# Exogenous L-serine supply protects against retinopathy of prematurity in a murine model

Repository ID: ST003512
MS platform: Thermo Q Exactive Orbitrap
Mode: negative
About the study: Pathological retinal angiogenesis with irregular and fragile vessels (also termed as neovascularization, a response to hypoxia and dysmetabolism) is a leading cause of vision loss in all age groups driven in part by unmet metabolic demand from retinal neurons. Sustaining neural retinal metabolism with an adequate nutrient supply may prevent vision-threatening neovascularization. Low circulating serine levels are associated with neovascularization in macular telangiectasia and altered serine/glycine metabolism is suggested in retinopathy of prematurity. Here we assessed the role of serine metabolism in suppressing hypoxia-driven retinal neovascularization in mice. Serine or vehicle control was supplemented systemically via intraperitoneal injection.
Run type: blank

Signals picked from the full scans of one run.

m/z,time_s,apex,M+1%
211.0805,290,9.7e3,-
198.0407,290,8.2e3,-
485.1328,291,3.2e4,-
499.1485,291,2.7e4,-
171.1376,291,1.6e4,-
299.1478,291,1.4e4,-
335.9011,291,1.1e4,-
313.1744,291,1.1e4,-
255.3054,291,1.1e4,-
117.9273,291,1.1e4,-
134.8634,292,1.4e4,-
89.0232,292,1.2e4,-
201.0962,292,1.1e4,-
156.0301,292,7.9e3,-
174.9607,292,7.7e3,-
121.0281,293,2.6e4,-
136.9900,295,1.8e4,-
143.0699,295,1.1e4,-
276.0992,296,1.0e4,-
244.0943,296,9.9e3,-
217.1082,297,1.5e4,-
188.0645,297,1.2e4,-
256.1192,297,1.0e4,-
353.8646,297,1.0e4,-
260.1142,297,9.0e3,-
88.4297,297,7.8e3,-
183.0103,299,1.3e4,-
293.1260,299,1.1e4,-
198.9898,299,9.4e3,-
203.8330,299,7.6e3,-
124.0060,300,1.9e4,-
279.1102,300,1.4e4,-
84.4652,300,1.4e4,-
239.0674,300,1.2e4,-
573.9158,300,1.2e4,-
226.0916,300,1.2e4,-
143.0475,300,1.1e4,-
327.1898,300,1.1e4,-
78.3336,300,1.0e4,-
370.8676,300,9.7e3,-
83.0375,303,1.7e4,-
279.2318,303,1.7e4,-
78.3648,303,1.6e4,-
212.8335,303,1.5e4,-
69.8993,303,1.1e4,-
100.6548,303,1.1e4,-
94.9960,304,4.0e4,-
257.2386,304,1.7e4,-
187.1074,304,1.4e4,-
267.2320,304,1.2e4,-
291.1102,304,9.8e3,-
258.0986,305,1.6e4,-
186.0852,305,1.4e4,-
209.0820,305,1.2e4,-
263.1040,305,1.2e4,-
273.1095,305,1.1e4,-
216.0514,305,9.6e3,-
234.9203,307,1.3e4,-
132.0826,307,1.1e4,-
219.0987,307,9.4e3,-
294.1099,308,1.4e4,-
296.1255,308,1.3e4,-
281.1146,308,1.3e4,-
85.0031,308,1.2e4,-
209.0568,308,1.1e4,-
232.1192,308,1.0e4,-
236.0929,308,9.5e3,-
213.0962,308,9.1e3,-
184.0695,308,8.8e3,-
905.8879,308,7.5e3,-
91.0124,309,1.3e4,-
217.0911,309,1.3e4,-
188.0645,309,1.2e4,-
103.0388,309,1.2e4,-
166.0971,309,1.2e4,-
128.0339,309,1.1e4,-
91.0129,309,1.0e4,-
462.1857,309,8.9e3,-
167.0349,309,8.5e3,-
153.0767,309,7.9e3,-
141.0291,309,7.0e3,-
190.0802,311,1.7e4,-
130.9298,311,1.4e4,-
73.0282,311,1.2e4,-
125.0536,311,1.2e4,-
174.9608,311,1.1e4,-
134.0077,311,1.0e4,-
86.0316,311,9.3e3,-
279.5965,311,8.3e3,-
172.9974,311,6.5e3,-
204.9990,312,3.4e4,-
221.0294,312,2.1e4,-
133.9982,312,1.9e4,-
210.9125,312,1.6e4,-
195.0874,312,1.3e4,-
187.1074,312,1.2e4,-
229.0913,312,1.2e4,-
265.1197,312,1.1e4,-
251.9941,312,1.0e4,-
120.0315,312,9.7e3,-
157.2735,312,9.5e3,-
195.9380,312,9.1e3,-
255.1582,312,8.3e3,-
261.1095,312,7.5e3,-
197.9925,313,1.3e4,-
293.8901,313,1.2e4,-
178.0972,313,1.0e4,-
188.0200,313,7.4e3,-
93.0194,315,9.2e3,-
159.0081,315,8.6e3,-
227.0926,316,1.2e4,-
247.0938,318,9.1e3,-
232.1193,318,8.6e3,-
126.0659,319,1.1e4,-
236.0931,322,1.3e4,-
129.0543,322,1.2e4,-
259.0940,323,1.3e4,-
121.0029,323,1.3e4,-
162.0488,323,1.2e4,-
97.0506,323,1.1e4,-
185.0649,323,9.9e3,-
256.1193,323,9.7e3,-
203.1038,323,9.4e3,-
256.0677,324,1.2e4,-
194.9724,324,1.1e4,-
158.0583,324,1.0e4,-
132.0319,324,9.2e3,-
131.0621,324,8.3e3,-
209.0820,324,8.1e3,-
84.4658,324,7.9e3,-
83.0376,326,1.6e4,-
173.0567,326,1.4e4,-
208.0616,326,1.4e4,-
238.1086,326,1.2e4,-
83.0432,326,1.2e4,-
186.0852,326,1.2e4,-
240.0727,326,1.1e4,-
242.0784,326,1.1e4,-
198.0409,326,9.0e3,-
105.7402,326,6.5e3,-
72.9919,327,4.1e4,-
238.0570,327,1.2e4,-
85.0031,327,1.1e4,-
235.9741,327,9.7e3,-
243.8982,327,9.4e3,-
252.0729,327,9.2e3,-
216.0514,327,7.1e3,-
188.9026,328,3.7e4,-
277.0006,328,1.2e4,-
150.9196,330,4.2e4,-
231.9424,330,2.4e4,-
152.9177,330,2.3e4,-
161.9122,330,2.1e4,-
339.9262,330,1.8e4,-
277.9995,330,1.7e4,-
279.0837,330,1.5e4,-
236.0777,330,1.5e4,-
235.0726,330,1.1e4,-
260.1143,330,1.0e4,-
134.0083,330,9.8e3,-
208.9261,331,3.7e4,-
94.9627,331,3.2e4,-
162.9384,331,2.5e4,-
222.0620,331,2.2e4,-
210.9243,331,1.5e4,-
236.9520,331,1.0e4,-
135.9882,332,4.4e4,-
225.9253,332,3.5e4,-
99.0010,332,2.1e4,-
120.9927,332,1.3e4,-
265.8869,332,1.1e4,-
73.0282,334,1.2e4,-
151.9832,334,9.7e3,-
276.0993,334,8.8e3,-
313.9300,335,4.2e4,-
87.0439,335,2.5e4,-
159.8853,335,2.0e4,-
121.0275,335,1.3e4,-
254.0881,335,9.7e3,-
163.0975,335,9.6e3,-
267.8852,335,9.0e3,-
102.0085,335,7.9e3,-
169.0540,335,7.7e3,-
104.0163,336,1.9e4,-
267.2319,336,1.1e4,-
257.9345,336,1.1e4,-
188.0200,336,8.7e3,-
255.1581,336,8.2e3,-
125.0537,336,8.0e3,-
184.0696,338,1.1e4,-
82.0479,338,8.7e3,-
213.0961,338,6.5e3,-
271.1302,339,1.0e4,-
245.0781,339,1.0e4,-
305.1260,339,9.6e3,-
293.1261,339,9.2e3,-
201.0962,339,9.0e3,-
94.0035,340,3.5e4,-
153.0291,340,2.8e4,-
87.0076,340,2.8e4,-
165.0404,340,2.3e4,-
109.0030,340,1.6e4,-
129.0313,340,1.3e4,-
74.0235,340,1.2e4,-
149.0342,340,1.2e4,-
89.0232,340,9.5e3,-
192.0877,342,2.6e4,-
239.0675,342,1.4e4,-
108.0463,342,1.3e4,-
150.9964,342,1.3e4,-
174.0852,342,1.3e4,-
284.1256,342,1.2e4,-
148.0866,342,1.1e4,-
103.0289,342,1.0e4,-
161.0535,342,1.0e4,-
265.1197,342,9.5e3,-
145.0819,342,8.8e3,-
185.0649,342,8.1e3,-
162.0533,342,6.9e3,-
294.1100,343,1.0e4,-
134.8634,344,1.2e4,-
235.0728,344,9.9e3,-
176.9279,344,9.3e3,-
139.0691,344,9.2e3,-
97.0507,344,7.9e3,-
215.0926,346,2.9e4,-
120.0315,346,1.6e4,-
217.0911,346,1.4e4,-
109.0187,346,1.3e4,-
154.0397,346,1.2e4,-
125.0536,346,1.1e4,-
144.0189,346,1.1e4,-
91.0125,346,1.0e4,-
232.1192,346,8.7e3,-
462.1877,346,8.7e3,-
273.1096,346,7.2e3,-
238.0724,346,7.0e3,-
83.0375,347,1.2e4,-
280.0941,347,1.1e4,-
94.9628,352,3.3e4,-
171.1377,352,1.3e4,-
107.0151,354,3.9e4,-
204.0514,354,9.7e3,-
573.9143,354,9.6e3,-
185.0650,354,8.8e3,-
118.9920,355,1.5e4,-
83.0102,355,1.3e4,-
188.0645,355,6.8e3,-
112.9842,356,7.3e3,-
94.9964,359,3.3e4,-
205.8313,359,8.5e3,-
128.0339,359,8.5e3,-
193.1082,359,8.2e3,-
107.0554,360,4.0e4,-
84.4659,360,1.5e4,-
78.3653,360,1.3e4,-
236.0930,360,1.1e4,-
263.1041,360,1.1e4,-
276.0995,360,1.1e4,-
143.0812,360,8.8e3,-
195.9381,360,8.8e3,-
258.1099,360,8.7e3,-
242.0785,360,7.7e3,-
212.0760,360,6.4e3,-
117.0000,362,9.9e3,-
271.0941,362,9.1e3,-
153.0767,362,7.3e3,-
258.0986,363,9.0e3,-
273.1095,363,8.7e3,-
129.0319,363,7.9e3,-
183.0299,364,9.7e3,-
271.1303,364,8.2e3,-
91.0129,364,7.9e3,-
184.0696,364,7.9e3,-
239.0676,364,7.6e3,-
69.8996,366,9.6e3,-
88.4669,366,9.1e3,-
157.0587,366,8.7e3,-
232.1194,366,7.8e3,-
279.1103,367,9.7e3,-
172.0866,367,9.5e3,-
100.6555,367,9.5e3,-
134.0086,367,8.8e3,-
311.2945,367,8.0e3,-
159.0081,368,1.1e4,-
471.1175,368,1.0e4,-
188.0201,368,8.8e3,-
267.2320,368,7.9e3,-
107.0146,370,3.9e4,-
121.0280,370,1.5e4,-
258.9201,370,1.3e4,-
202.1085,370,1.3e4,-
254.1037,370,1.2e4,-
69.8996,370,1.1e4,-
211.0806,370,1.1e4,-
219.0988,370,9.2e3,-
247.0937,370,9.1e3,-
221.1032,370,8.6e3,-
161.0536,370,8.0e3,-
256.1192,370,7.1e3,-
100.6549,370,7.1e3,-
187.1693,370,6.6e3,-
173.0077,371,2.6e4,-
485.1330,371,2.5e4,-
101.0052,371,1.1e4,-
217.8346,371,1.0e4,-
162.9586,371,8.3e3,-
358.8791,371,7.2e3,-
228.0992,372,1.3e4,-
205.8311,374,1.3e4,-
323.1676,374,9.6e3,-
236.0929,374,8.9e3,-
108.0463,374,7.9e3,-
109.0031,374,7.6e3,-
188.0646,374,7.5e3,-
245.0783,374,7.0e3,-
94.9964,375,3.5e4,-
94.9629,375,2.9e4,-
115.0751,375,1.3e4,-
119.0396,375,1.2e4,-
76.9813,375,8.8e3,-
285.2701,376,1.4e4,-
218.9750,376,8.4e3,-
327.1900,378,1.1e4,-
313.1742,378,1.0e4,-
311.9008,378,9.8e3,-
198.8637,378,9.6e3,-
183.0102,380,9.0e3,-
227.0346,383,7.2e3,-
136.0138,384,1.1e4,-
78.9578,384,8.9e3,-
132.0307,384,8.1e3,-
207.0109,386,1.6e4,-
172.9154,386,1.1e4,-
117.9273,386,1.0e4,-
131.0079,386,9.9e3,-
573.9088,386,7.9e3,-
188.9380,386,6.9e3,-
140.9849,387,1.5e4,-
121.0278,387,1.4e4,-
83.0378,388,8.4e3,-
102.0548,388,7.2e3,-
192.0958,388,7.2e3,-
278.1149,390,1.5e4,-
258.1099,390,9.8e3,-
211.0806,390,8.6e3,-
296.1255,391,1.6e4,-
254.1037,391,1.2e4,-
96.0191,391,1.0e4,-
276.0994,391,1.0e4,-
100.6561,391,7.8e3,-
94.9624,392,3.9e4,-
76.9566,392,1.1e4,-
178.0801,392,9.7e3,-
108.0464,392,9.3e3,-
139.0135,392,9.2e3,-
162.0406,392,8.8e3,-
115.5483,392,8.5e3,-
462.1894,392,7.6e3,-
78.3342,392,6.9e3,-
249.0883,394,1.8e4,-
239.0675,394,1.5e4,-
156.9393,394,1.4e4,-
83.0100,394,1.3e4,-
123.0379,394,1.3e4,-
188.0646,394,1.2e4,-
149.0342,394,1.2e4,-
109.0186,394,1.1e4,-
144.0189,394,1.1e4,-
139.9976,394,1.1e4,-
143.0475,394,9.6e3,-
203.0674,394,9.3e3,-
263.1042,394,9.2e3,-
185.0649,394,9.2e3,-
216.9206,394,9.1e3,-
91.0130,394,8.8e3,-
128.0339,394,8.8e3,-
156.0301,394,8.8e3,-
256.1192,394,6.8e3,-
209.0820,394,6.3e3,-
126.0659,395,1.3e4,-
195.0875,395,1.2e4,-
97.0031,395,1.2e4,-
85.0395,395,1.1e4,-
221.8038,395,1.1e4,-
88.4668,395,1.1e4,-
259.0939,395,1.1e4,-
178.0972,395,9.8e3,-
280.0943,395,9.6e3,-
281.1146,395,9.5e3,-
209.0568,395,9.2e3,-
248.1142,395,8.4e3,-
235.0726,395,8.3e3,-
232.1192,395,8.2e3,-
238.1086,395,8.2e3,-
205.0830,395,7.4e3,-
683.0239,395,7.3e3,-
107.0548,396,3.6e4,-
310.0348,396,2.3e4,-
203.0755,396,1.2e4,-
